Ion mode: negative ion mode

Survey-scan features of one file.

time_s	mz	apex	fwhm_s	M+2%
523	264.816	5.5e0	4	-
524	114.932	8.1e0	6	-
524	103.918	6.1e0	9	-
525	1027.349	1.5e1	9	-
525	1018.425	1.0e1	10	-
525	302.787	9.1e0	8	-
526	101.967	1.1e1	7	-
526	190.889	1.0e1	38	-
527	343.245	1.6e1	10	-
527	248.936	1.6e1	12	-
527	866.302	1.4e1	6	-
527	857.421	1.3e1	9	-
527	134.894	9.4e0	7	-
528	144.895	2.2e1	8	-
528	146.935	1.3e1	12	-
528	935.273	7.1e0	4	-
528	118.924	6.1e0	9	-
528	245.813	5.1e0	6	-
528	248.864	4.1e0	6	-
530	102.941	1.9e1	11	-
530	847.375	1.0e1	7	-
530	952.291	6.1e0	7	-
530	201.886	5.1e0	8	-
532	169.879	6.1e0	14	-
532	496.718	5.1e0	7	-
533	176.849	1.3e1	14	-
533	148.900	1.1e1	10	-
533	180.855	8.1e0	7	-
534	136.891	8.1e0	11	-
534	104.928	7.1e0	7	-
535	117.929	1.4e1	7	-
535	260.814	8.1e0	8	-
535	302.781	8.1e0	7	-
535	112.988	4.6e0	6	-
536	140.900	1.4e1	6	-
536	784.350	8.1e0	12	-
536	187.888	6.1e0	8	-
537	178.845	1.9e1	63	-
537	927.337	1.7e1	4	-
537	102.949	1.6e1	19	-
537	114.937	6.1e0	13	-
538	783.329	2.5e1	21	-
538	246.856	1.1e1	11	-
539	248.939	1.0e1	21	-
539	264.817	7.0e0	10	-
541	143.897	1.5e1	9	-
541	262.827	1.2e1	9	-
542	637.005	2.0e1	9	-
542	447.143	1.6e1	8	-
542	510.015	6.1e0	7	-
542	181.894	4.1e0	16	-
543	866.288	2.5e1	5	-
543	927.317	1.7e1	5	-
543	142.888	1.6e1	8	-
543	118.929	1.0e1	12	-
543	177.881	6.1e0	8	-
544	174.858	1.3e1	6	-
544	244.860	7.1e0	7	-
544	777.929	6.1e0	6	-
544	633.992	5.3e0	6	-
544	247.945	4.4e0	5	-
545	100.935	1.8e1	14	-
545	112.983	7.1e0	10	-
545	134.898	6.9e0	5	-
545	184.895	5.9e0	10	-
545	177.861	5.1e0	4	-
545	934.865	3.0e0	12	-
546	176.850	2.1e1	13	-
546	485.083	3.3e0	9	-
547	260.818	1.1e1	7	-
547	246.939	8.7e0	8	-
547	101.971	8.1e0	19	-
547	429.801	6.1e0	5	-
548	626.991	8.1e0	9	-
550	630.992	1.5e1	17	-
550	112.987	1.0e1	9	-
552	240.863	1.2e1	17	-
552	114.934	9.1e0	14	-
553	649.321	1.0e1	8	-
555	246.935	7.1e0	6	-
555	397.128	4.1e0	8	-
556	246.863	8.4e0	13	-
556	232.920	3.0e0	8	-
557	100.934	2.0e1	8	-
557	134.893	1.1e1	5	-
557	137.011	1.0e1	13	-
559	142.892	1.7e1	9	-
559	683.305	4.1e0	6	-
560	248.944	9.1e0	9	-
560	202.893	8.1e0	6	-
560	734.280	4.1e0	10	-
561	144.890	2.4e1	8	-
561	246.938	8.1e0	5	-
561	129.935	5.1e0	15	-
561	301.790	4.1e0	11	-
562	256.814	1.2e1	7	-
562	649.333	1.1e1	10	-
563	176.895	7.1e0	4	-
564	102.934	1.1e1	10	-
565	102.949	1.3e1	12	-
565	148.901	1.3e1	10	-
565	145.900	1.2e1	7	-
565	142.901	9.4e0	12	-
565	321.754	6.1e0	8	-
566	176.857	1.3e1	6	-
566	344.858	8.1e0	10	-
567	101.968	7.8e0	8	-
567	136.894	7.1e0	13	-
569	146.940	6.1e0	9	-
570	112.986	6.1e0	15	-
570	175.869	6.1e0	14	-
571	140.902	1.5e1	19	-
571	270.863	1.2e1	12	-
571	202.895	8.1e0	8	-
571	401.807	7.1e0	7	-
572	246.865	7.1e0	7	-
573	137.012	1.0e1	26	-
573	246.935	6.1e0	7	-
574	134.893	8.1e0	10	-
575	811.413	6.3e0	12	-
576	174.866	1.7e1	10	-
576	167.971	6.1e0	22	-
577	140.896	1.4e1	20	-
577	201.892	1.2e1	7	-
577	261.821	5.0e0	9	-
578	136.889	8.1e0	12	-
580	248.936	9.5e0	8	-
580	146.933	7.8e0	9	-
580	318.763	6.1e0	11	-
581	302.789	1.0e1	8	-
581	103.922	1.0e1	14	-
582	102.943	1.3e1	12	-
583	259.824	9.1e0	17	-
583	305.778	5.1e0	8	-
583	316.874	4.1e0	24	-
584	144.891	2.5e1	7	-
584	158.892	2.2e1	7	-
584	145.900	1.5e1	8	-
584	174.861	1.3e1	6	-
584	260.822	8.1e0	6	-
585	257.827	7.1e0	9	-
586	146.895	2.5e1	10	-
586	242.856	8.1e0	8	-
587	174.865	1.1e1	6	-
587	243.861	5.9e0	9	-
590	164.896	2.3e1	15	-
590	609.162	5.1e0	9	-
590	186.882	4.1e0	11	-
591	150.910	4.1e0	9	-
592	250.943	1.0e1	9	-
592	189.889	8.1e0	5	-
592	402.809	4.1e0	8	-
593	190.888	1.1e1	9	-
593	140.906	9.2e0	7	-
594	112.986	8.1e0	13	-
595	148.900	1.1e1	21	-
595	146.936	1.0e1	22	-
595	144.927	7.1e0	7	-
596	202.889	9.1e0	11	-
596	218.828	7.9e0	8	-
597	100.935	1.8e1	7	-
597	186.882	4.1e0	11	-
597	113.929	4.1e0	12	-
598	243.869	5.3e0	11	-
598	488.782	5.1e0	4	-
599	307.784	4.1e0	9	-
600	156.896	2.1e1	10	-
600	169.882	7.1e0	9	-
600	496.735	5.7e0	11	-
601	114.934	7.1e0	11	-
601	322.732	4.1e0	10	-
603	117.927	1.6e1	6	-
603	101.968	6.1e0	14	-
603	175.860	4.1e0	9	-
604	174.893	6.1e0	10	-
605	250.938	8.1e0	14	-
606	146.898	2.4e1	36	-
606	242.826	4.1e0	7	-
606	229.176	4.1e0	6	-
607	158.891	2.4e1	26	-
608	117.930	1.3e1	15	-
608	265.154	3.0e0	6	-
609	204.892	5.1e0	4	-
609	158.935	3.0e0	11	-
610	178.845	1.6e1	4	-
610	134.897	9.1e0	11	-
612	262.816	1.2e1	10	-
613	136.886	7.1e0	11	-
615	190.894	9.1e0	7	-
615	245.806	4.1e0	14	-
616	114.933	8.1e0	11	-
616	301.789	7.1e0	8	-
617	100.933	2.6e1	7	-
618	101.967	1.0e1	8	-
618	192.884	5.1e0	9	-
619	174.864	1.3e1	36	-
619	143.896	1.1e1	13	-
619	104.923	5.5e0	8	-
619	163.889	5.1e0	9	-
620	562.316	1.3e1	5	-
